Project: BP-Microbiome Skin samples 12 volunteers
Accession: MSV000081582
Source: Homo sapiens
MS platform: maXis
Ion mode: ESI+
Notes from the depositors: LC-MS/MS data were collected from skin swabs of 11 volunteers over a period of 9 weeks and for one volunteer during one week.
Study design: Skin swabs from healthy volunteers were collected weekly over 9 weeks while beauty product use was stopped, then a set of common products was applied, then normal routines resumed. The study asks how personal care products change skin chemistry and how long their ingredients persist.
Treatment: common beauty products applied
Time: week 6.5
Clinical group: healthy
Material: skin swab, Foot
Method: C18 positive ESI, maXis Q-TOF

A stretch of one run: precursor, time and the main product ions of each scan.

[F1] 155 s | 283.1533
283.155/100.0
230.202/36.8
249.125/23.4
278.042/21.9
111.043/20.8
277.112/20.4
260.091/20.1
201.119/19.7
202.975/19.7
158.996/19.3

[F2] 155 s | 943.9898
943.983/100.0
800.700/40.7
838.429/40.0
840.906/40.0
215.126/36.0
269.164/34.7
645.232/34.7
181.051/33.3
217.102/33.3
429.139/32.0

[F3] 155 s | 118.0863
118.086/100.0
102.158/35.8

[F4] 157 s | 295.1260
295.128/100.0
115.117/18.8
125.095/13.4
259.229/13.4
257.248/12.0
169.116/11.5
212.041/11.1
203.142/10.9
271.079/10.9
139.047/10.7

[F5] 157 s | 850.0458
808.003/100.0
273.066/68.6
850.036/64.5
732.053/57.9
265.149/56.2
229.045/52.1
295.123/47.9
343.145/47.9
422.097/47.1
543.973/44.6

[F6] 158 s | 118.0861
118.087/100.0
116.973/22.9

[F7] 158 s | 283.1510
283.154/100.0
270.167/25.5
266.150/23.0
90.977/22.7
151.110/21.8
115.086/19.9
281.126/17.4
160.078/17.1
161.096/15.9
133.072/15.6

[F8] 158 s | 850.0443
807.998/100.0
850.034/36.3
675.989/30.9
809.009/28.5
277.125/27.7
237.939/25.4
431.940/25.4
563.961/22.7
355.019/22.3
233.939/21.9

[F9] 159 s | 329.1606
173.060/100.0
149.060/73.0
141.092/71.3
127.037/62.6
203.078/60.9
309.217/58.3
253.155/53.9
269.243/53.9
137.055/47.8
108.049/46.9

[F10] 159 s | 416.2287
416.228/100.0
202.107/56.1
249.035/43.2
265.145/43.2
383.247/42.5
133.091/39.6
226.062/38.8
254.105/38.8
340.099/37.4
391.286/36.0

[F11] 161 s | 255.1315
135.118/100.0
232.061/68.7
239.128/53.4
239.149/52.5
195.099/50.0
221.080/50.0
196.098/47.5
237.118/44.9
240.152/44.9
109.066/44.1

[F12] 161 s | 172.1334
154.123/100.0
137.115/69.9
114.091/66.7
105.043/60.2
153.098/60.2
158.035/60.2
172.129/59.1
148.025/58.1
108.078/55.9
109.100/47.3

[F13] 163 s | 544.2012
181.049/100.0
297.172/50.3
542.163/45.8
534.773/45.2
293.146/37.6
168.979/36.9
110.072/36.3
350.967/35.7
339.938/35.0
498.992/34.4

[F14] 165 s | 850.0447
807.998/100.0
442.197/37.9
423.160/32.8
850.037/32.3
335.219/28.8
550.750/27.8
809.291/27.3
433.052/26.8
605.222/24.7
475.153/24.2

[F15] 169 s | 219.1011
219.104/100.0
189.089/39.3
203.071/31.7
156.074/27.4
175.075/25.4
137.059/23.0
206.071/22.2
107.084/21.4
191.103/20.2
169.059/19.4

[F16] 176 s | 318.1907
177.058/100.0
299.105/62.5
278.918/58.1
271.105/57.1
153.099/56.2
159.114/52.7
277.016/52.7
107.068/51.8
231.069/51.8
151.059/50.9

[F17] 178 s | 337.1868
337.186/100.0
271.066/49.6
97.067/45.8
227.073/44.3
177.109/42.0
183.120/42.0
276.067/42.0
312.158/42.0
318.086/42.0
279.958/40.5

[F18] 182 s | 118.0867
118.085/100.0
117.075/29.5
117.958/18.3
118.282/11.6

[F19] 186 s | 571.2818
309.146/100.0
310.148/68.7
219.098/47.0
387.176/33.5
423.205/31.0
167.071/27.3
181.102/26.0
256.060/26.0
405.197/23.5
307.118/22.9

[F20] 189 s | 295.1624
295.163/100.0
179.112/46.6
255.031/41.0
166.079/37.1
257.137/32.6
125.055/31.5
221.118/30.9
139.049/30.3
109.027/28.1
194.163/26.4

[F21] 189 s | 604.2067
604.208/100.0
440.145/44.5
441.149/30.3
185.041/24.1
331.118/21.0
268.120/17.6
218.084/17.3
472.025/16.6
457.154/16.3
602.585/16.3

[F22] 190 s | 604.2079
604.209/100.0
243.066/43.6
597.282/40.3
491.207/35.9
167.072/34.8
267.120/33.1
258.998/32.0
287.095/32.0
426.015/32.0
255.008/31.5

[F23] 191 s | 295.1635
295.166/100.0
139.050/31.4
132.033/12.4
288.893/9.8
133.063/9.3
181.081/9.2
249.072/8.0
268.076/8.0
125.089/7.6
95.058/7.4

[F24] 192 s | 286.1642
227.060/100.0
85.099/83.3
228.063/79.6
269.156/70.4
233.119/59.3
201.042/56.5
265.038/51.9
263.080/50.9
209.044/47.2
251.163/46.3

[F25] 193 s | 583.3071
395.202/100.0
396.213/26.3
394.192/16.4
287.078/15.8
289.082/14.4
396.149/14.4
224.096/14.2
338.111/13.5
281.104/13.3
555.003/12.8

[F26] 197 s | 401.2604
384.228/100.0
369.238/64.8
227.043/58.6
295.119/57.8
337.099/57.0
393.241/53.9
183.125/51.6
133.079/50.0
217.157/45.3
340.209/45.3

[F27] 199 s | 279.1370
279.136/100.0
277.128/63.5
181.065/42.9
243.119/42.9
218.078/40.0
247.054/40.0
267.078/39.4
113.104/37.6
191.081/34.7
221.086/33.5

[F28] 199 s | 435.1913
435.192/100.0
139.049/41.4
107.049/38.8
133.066/22.2
191.107/10.2
357.033/6.4
241.210/6.2
115.053/5.9
109.058/5.9
369.143/5.7

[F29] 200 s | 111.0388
99.014/100.0
96.012/98.5
100.031/90.9
105.013/90.9
87.005/83.3
111.040/71.2

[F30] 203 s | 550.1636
338.119/100.0
528.493/75.3
216.084/69.9
367.072/64.5
427.222/64.5
115.963/62.4
367.205/62.4
206.048/61.3
337.170/60.2
519.007/58.0

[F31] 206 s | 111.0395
96.010/100.0
79.020/96.8
87.005/87.3
100.954/87.3
89.882/49.2
99.004/27.0
90.061/23.8

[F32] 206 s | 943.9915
943.999/100.0
241.139/44.1
707.134/38.5
416.082/37.9
301.102/37.3
395.734/34.8
455.128/34.8
427.189/34.2
383.029/32.9
636.215/32.9

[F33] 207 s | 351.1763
351.174/100.0
293.135/78.8
288.116/68.2
111.081/62.5
248.069/61.5
249.119/61.5
117.088/57.7
141.082/53.8
176.218/52.9
249.047/52.9

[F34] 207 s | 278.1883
259.151/100.0
241.143/52.9
105.068/51.5
206.111/47.8
178.012/43.5
119.088/41.3
185.121/41.3
243.154/41.3
195.097/39.8
177.032/37.7

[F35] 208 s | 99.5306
87.005/100.0
88.026/83.2

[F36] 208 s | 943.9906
943.985/100.0
351.071/43.3
333.122/40.8
209.084/38.2
670.084/37.6
442.155/35.0
815.682/35.0
484.204/34.4
633.185/34.4
759.626/34.4

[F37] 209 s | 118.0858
118.086/100.0
99.004/26.0

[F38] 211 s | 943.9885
943.987/100.0
194.132/38.7
206.982/38.7
433.143/35.7
560.346/35.1
628.203/34.5
813.146/34.5
794.199/32.7
586.286/32.2
356.068/31.5

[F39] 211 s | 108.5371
98.514/100.0
81.520/18.0
105.145/15.5

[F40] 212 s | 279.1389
279.141/100.0
120.082/44.2
237.094/44.2
196.031/43.5
232.172/41.5
107.996/37.4
206.080/34.7
173.100/34.0
205.093/34.0
261.121/31.3

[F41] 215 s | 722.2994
181.051/100.0
343.103/22.8
182.060/12.9
152.079/12.0
90.020/11.5
153.071/11.5
265.249/11.5
707.287/11.5
106.054/11.3
149.964/11.0

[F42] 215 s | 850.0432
807.995/100.0
181.051/47.8
675.978/43.4
283.087/39.6
273.122/37.7
405.082/37.7
359.954/35.8
684.206/35.8
232.964/35.2
177.082/33.3

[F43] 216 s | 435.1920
435.193/100.0
417.173/35.1
121.042/24.0
433.177/18.1
378.163/17.9
135.086/16.9
122.045/16.7
163.075/16.2
415.268/14.8
357.401/14.6

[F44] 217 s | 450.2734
415.201/100.0
107.109/79.7
264.964/73.4
432.266/65.8
436.239/63.3
393.233/62.0
336.180/58.3
341.236/58.3
249.169/55.7
417.239/54.4

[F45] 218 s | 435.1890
435.187/100.0
107.050/34.9
210.127/34.1
149.069/30.2
293.207/30.2
209.076/29.7
269.158/29.7
179.107/28.0
137.059/26.7
417.162/26.3

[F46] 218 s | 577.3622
140.071/100.0
381.175/64.7
111.083/57.4
323.130/56.5
429.180/54.1
413.225/50.8
221.136/49.2
281.781/49.2
284.182/49.2
215.141/48.4

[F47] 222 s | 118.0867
118.085/100.0
116.965/24.0

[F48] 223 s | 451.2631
379.189/100.0
394.189/98.6
449.251/90.6
181.050/81.1
107.048/79.7
118.081/78.4
171.105/78.4
213.131/75.7
307.169/74.4
135.081/73.0

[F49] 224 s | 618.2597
618.258/100.0
335.099/74.3
324.994/49.3
373.971/48.6
615.227/45.7
256.073/42.9
616.233/40.7
311.125/39.3
602.112/37.9
603.918/37.2

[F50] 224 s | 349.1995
349.199/100.0
295.150/69.6
153.093/39.2
195.901/37.1
313.170/33.5
331.161/31.4
140.066/29.9
347.185/29.9
265.139/28.3
185.105/27.3

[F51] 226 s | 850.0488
807.996/100.0
561.943/30.5
193.067/27.2
197.082/27.2
435.260/26.8
589.279/26.4
186.083/26.0
297.158/24.8
369.002/24.8
770.177/22.4

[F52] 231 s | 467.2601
465.239/100.0
173.087/83.9
465.272/80.5
225.115/77.0
265.174/72.4
139.047/71.3
380.151/69.0
209.110/67.8
465.329/67.8
121.038/64.4

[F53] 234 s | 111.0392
88.023/100.0
99.011/63.8
97.030/59.3
87.899/36.7
87.005/31.2
89.021/31.2
100.027/30.7
98.033/29.6
97.010/17.6
96.007/14.1

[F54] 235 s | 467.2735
467.275/100.0
465.286/39.3
185.097/35.4
191.109/29.7
156.076/29.2
115.115/28.8
188.100/28.0
285.131/26.2
450.249/26.2
245.135/25.3

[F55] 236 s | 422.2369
387.200/100.0
157.086/75.8
138.181/66.1
388.208/62.1
297.103/50.8
213.122/49.2
217.119/46.8
351.209/46.8
133.090/45.2
341.211/45.2

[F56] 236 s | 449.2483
181.051/100.0
395.240/97.3
387.129/95.9
125.095/89.1
175.078/86.3
224.156/86.3
196.968/85.0
212.157/85.0
248.147/85.0
332.237/78.1

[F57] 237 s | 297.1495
297.152/100.0
237.088/61.5
223.077/52.9
279.143/42.5
282.201/40.2
141.099/39.1
110.092/38.5
194.055/38.5
224.078/38.5
97.026/37.4

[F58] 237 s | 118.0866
118.087/100.0
118.105/50.9
116.967/30.1
118.038/24.8
117.976/19.0
117.073/16.8

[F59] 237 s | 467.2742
467.274/100.0
139.051/44.9
421.836/41.5
307.155/25.9
430.792/25.4
121.038/25.0
193.114/24.2
228.136/24.2
352.260/24.2
157.122/23.7

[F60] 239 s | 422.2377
231.128/100.0
217.106/99.1
365.121/84.3
139.070/56.5
387.242/56.5
125.100/55.7
387.192/54.8
106.077/53.9
223.166/53.0
162.135/50.4
